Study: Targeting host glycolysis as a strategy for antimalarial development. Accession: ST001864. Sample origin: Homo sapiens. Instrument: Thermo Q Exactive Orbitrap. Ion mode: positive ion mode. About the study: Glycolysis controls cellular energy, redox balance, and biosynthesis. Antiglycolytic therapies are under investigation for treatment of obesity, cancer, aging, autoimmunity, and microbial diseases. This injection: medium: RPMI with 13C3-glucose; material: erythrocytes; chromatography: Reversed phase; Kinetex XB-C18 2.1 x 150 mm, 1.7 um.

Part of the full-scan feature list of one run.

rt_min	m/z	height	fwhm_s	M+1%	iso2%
1.21	205.118	1.7e6	2	-	-
1.21	300.288	1.5e6	2	-	-
1.21	186.112	1.4e6	2	-	-
1.21	295.942	1.4e6	2	-	-
1.21	170.081	1.4e6	2	-	-
1.21	374.857	1.4e6	4	-	-
1.21	324.903	1.3e6	2	-	-
1.21	104.053	1.3e6	2	-	-
1.21	322.704	1.2e6	2	-	-
1.21	174.149	1.2e6	2	-	-
1.21	861.386	1.2e6	2	64	-
1.21	409.881	9.3e5	2	-	-
1.21	335.509	8.5e5	4	-	-
1.21	458.905	7.7e5	2	-	-
1.21	189.123	7.7e5	4	-	-
1.21	300.278	6.7e5	3	-	-
1.21	664.687	6.2e5	2	-	-
1.21	294.598	5.2e5	3	-	-
1.22	101.004	3.5e8	5	2	5
1.22	132.102	1.4e8	2	7	-
1.22	86.097	3.9e7	2	5	-
1.22	179.017	2.9e7	4	-	-
1.22	116.977	2.3e7	4	3	9
1.22	414.215	1.9e7	4	23	8
1.22	182.081	1.6e7	2	10	5
1.22	150.058	1.5e7	2	6	-
1.22	366.179	1.1e7	2	36	-
1.22	366.346	8.9e6	3	-	-
1.22	366.012	6.4e6	3	59	-
1.22	136.076	5.9e6	2	-	-
1.22	120.081	5.3e6	4	10	-
1.22	137.046	5.3e6	2	-	-
1.22	779.519	5.2e6	3	-	-
1.22	779.610	4.9e6	2	-	-
1.22	714.643	4.7e6	4	-	-
1.22	439.013	4.6e6	3	-	-
1.22	714.727	4.2e6	4	-	-
1.22	375.224	3.7e6	2	-	-
1.22	142.030	3.6e6	3	-	-
1.22	153.139	3.6e6	2	-	-
1.22	210.116	3.4e6	2	-	-
1.22	439.614	3.4e6	3	-	-
1.22	133.032	3.3e6	2	-	-
1.22	714.476	3.0e6	2	98	-
1.22	102.003	2.9e6	4	-	-
1.22	857.570	2.7e6	2	-	-
1.22	779.337	2.6e6	3	-	-
1.22	181.013	2.6e6	4	-	-
1.22	714.976	2.6e6	2	-	-
1.22	120.048	2.3e6	12	-	-
1.22	857.170	1.5e6	2	-	-
1.22	715.060	1.5e6	3	-	-
1.22	366.681	1.5e6	2	-	-
1.22	439.815	1.5e6	2	-	-
1.22	659.748	1.3e6	2	-	-
1.22	215.139	1.2e6	2	-	-
1.22	406.629	1.0e6	2	-	-
1.22	861.636	1.0e6	2	-	-
1.22	614.358	9.6e5	2	-	-
1.22	379.181	9.3e5	2	-	-
1.22	138.018	9.2e5	11	-	-
1.22	168.020	9.0e5	7	-	-
1.22	246.091	9.0e5	2	-	-
1.22	289.926	7.3e5	2	-	-
1.22	461.012	6.9e5	2	-	-
1.22	149.526	6.7e5	4	-	-
1.22	769.151	5.5e5	2	-	-
1.22	368.340	5.1e5	2	-	-
1.22	297.676	4.2e5	3	-	-
1.23	79.022	3.8e9	4	-	-
1.23	376.259	9.9e6	4	23	-
1.23	439.213	9.4e6	3	-	-
1.23	398.241	8.5e6	5	24	-
1.23	166.087	5.9e6	4	-	-
1.23	439.414	5.4e6	3	-	-
1.23	779.428	3.8e6	3	-	-
1.23	789.467	3.3e6	4	52	-
1.23	659.824	2.0e6	2	-	-
1.23	773.494	1.6e6	4	49	-
1.23	213.142	1.3e6	4	-	-
1.23	857.770	9.2e5	4	-	-
1.23	157.041	8.8e5	17	-	-
1.23	261.110	7.3e5	5	-	-
1.23	217.105	4.2e5	6	-	-
1.24	134.045	1.7e7	2	5	-
1.24	714.559	3.7e6	4	85	-
1.24	393.286	2.6e6	9	25	-
1.24	83.022	6.0e5	21	-	-
1.24	78.014	4.5e5	3	-	-
1.25	146.060	5.8e5	4	-	-
1.25	209.957	3.9e5	6	-	-
1.25	414.201	2.6e5	2	-	-
1.26	157.035	1.9e8	19	-	-
1.26	148.060	2.0e7	9	6	-
1.26	159.031	1.9e7	6	5	3
1.26	188.071	1.0e7	5	14	-
1.26	130.050	9.3e6	7	-	-
1.26	205.097	6.4e6	5	8	-
1.26	158.035	3.1e6	19	-	-
1.26	88.040	2.6e6	7	-	-
1.26	386.159	1.8e6	7	-	-
1.26	116.035	1.5e6	8	-	-
1.26	225.010	1.1e6	13	-	-
1.26	473.120	1.0e6	8	-	-
1.26	74.025	8.5e5	7	-	-
1.26	203.223	8.4e5	8	-	-
1.26	427.095	7.6e5	8	-	-
1.26	443.196	7.3e5	6	-	-
1.26	372.143	6.0e5	4	-	-
1.26	193.983	4.9e5	3	-	-
1.26	144.081	4.6e5	4	-	-
1.26	171.099	2.4e5	7	-	-
1.27	79.022	3.9e9	8	-	-
1.27	81.018	1.9e8	6	-	-
1.27	80.021	3.1e7	6	3	-
1.27	102.055	1.4e6	11	-	-
1.27	217.044	1.1e6	4	-	-
1.27	355.067	6.2e5	9	-	-
1.27	521.169	4.9e5	4	-	-
1.27	239.162	4.2e5	8	-	-
1.27	370.031	3.9e5	8	-	-
1.27	170.042	3.9e5	3	-	-
1.27	407.157	3.9e5	3	-	-
1.27	386.178	3.8e5	2	-	-
1.27	437.252	3.1e5	8	-	-
1.27	207.014	2.4e5	4	-	-
1.28	118.087	1.0e7	3	-	-
1.28	499.187	2.9e6	6	-	-
1.28	225.030	7.6e5	7	-	-
1.28	169.058	7.5e5	6	-	-
1.28	209.055	7.2e5	8	-	-
1.28	530.115	3.8e5	4	-	-
1.29	131.118	7.2e6	9	-	-
1.29	129.013	9.2e5	9	-	-
1.29	159.040	8.8e5	19	-	-
1.29	269.574	4.1e5	4	-	-
1.29	145.489	2.4e5	6	-	-
1.30	79.041	1.2e6	11	-	-
1.30	157.030	1.2e6	11	-	-
1.30	79.037	1.1e6	11	-	-
1.30	293.025	3.6e5	7	-	-
1.31	137.503	9.1e5	9	-	-
1.31	133.032	8.6e5	11	-	-
1.31	268.069	4.9e5	3	-	-
1.31	154.993	4.8e5	6	-	-
1.31	213.963	4.3e5	11	-	-
1.31	531.123	4.1e5	6	-	-
1.31	444.162	3.2e5	4	-	-
1.33	81.018	1.9e8	8	-	-
1.33	80.025	8.6e7	11	-	-
1.33	80.021	3.2e7	3	-	-
1.33	159.031	1.8e7	13	-	-
1.33	158.039	8.2e6	19	-	-
1.33	146.007	3.1e6	16	-	-
1.33	285.100	1.6e6	12	-	-
1.33	79.003	1.4e6	4	-	-
1.33	157.029	1.3e6	14	-	-
1.33	157.042	1.2e6	16	-	-
1.33	83.017	9.4e5	20	-	-
1.33	393.020	6.7e5	4	-	-
1.33	269.126	5.3e5	7	-	-
1.33	130.086	4.8e5	6	-	-
1.33	79.051	4.1e5	6	-	-
1.33	165.501	3.9e5	4	-	-
1.33	295.026	3.6e5	5	-	-
1.34	247.144	2.2e6	12	15	-
1.34	65.994	1.2e6	19	-	-
1.34	166.501	5.2e5	13	-	-
1.34	158.513	4.2e5	4	-	-
1.34	185.993	3.6e5	12	-	-
1.35	138.000	2.1e6	15	-	-
1.35	189.531	7.1e5	8	-	-
1.35	191.978	3.8e5	4	-	-
1.36	79.020	2.7e7	4	-	-
1.36	188.026	6.0e5	7	-	-
1.36	137.502	3.6e5	12	-	-
1.37	173.079	3.1e5	11	-	-
1.37	134.979	3.1e5	7	-	-
1.38	145.986	6.8e5	10	-	-
1.38	147.005	4.7e5	9	-	-
1.39	317.115	7.6e5	4	-	-
1.39	178.946	7.2e5	26	-	-
1.39	219.010	5.0e5	11	-	-
1.39	228.965	4.9e5	6	-	-
1.39	269.968	4.8e5	2	-	-
1.39	117.103	3.6e5	8	-	-
1.40	79.022	3.9e9	6	0	-
1.40	137.002	1.4e7	13	-	-
1.40	144.988	5.7e6	12	-	-
1.40	176.009	3.1e6	12	-	-
1.40	157.515	2.2e6	12	-	-
1.40	150.951	1.3e6	11	-	-
1.40	146.487	6.9e5	7	-	-
1.40	138.998	6.1e5	5	-	-
1.40	184.995	5.3e5	4	-	-
1.40	390.010	5.2e5	9	-	-
1.40	274.103	5.1e5	2	-	-
1.41	145.988	1.7e6	12	-	-
1.41	140.010	7.4e5	5	-	-
1.41	177.007	5.5e5	4	-	-
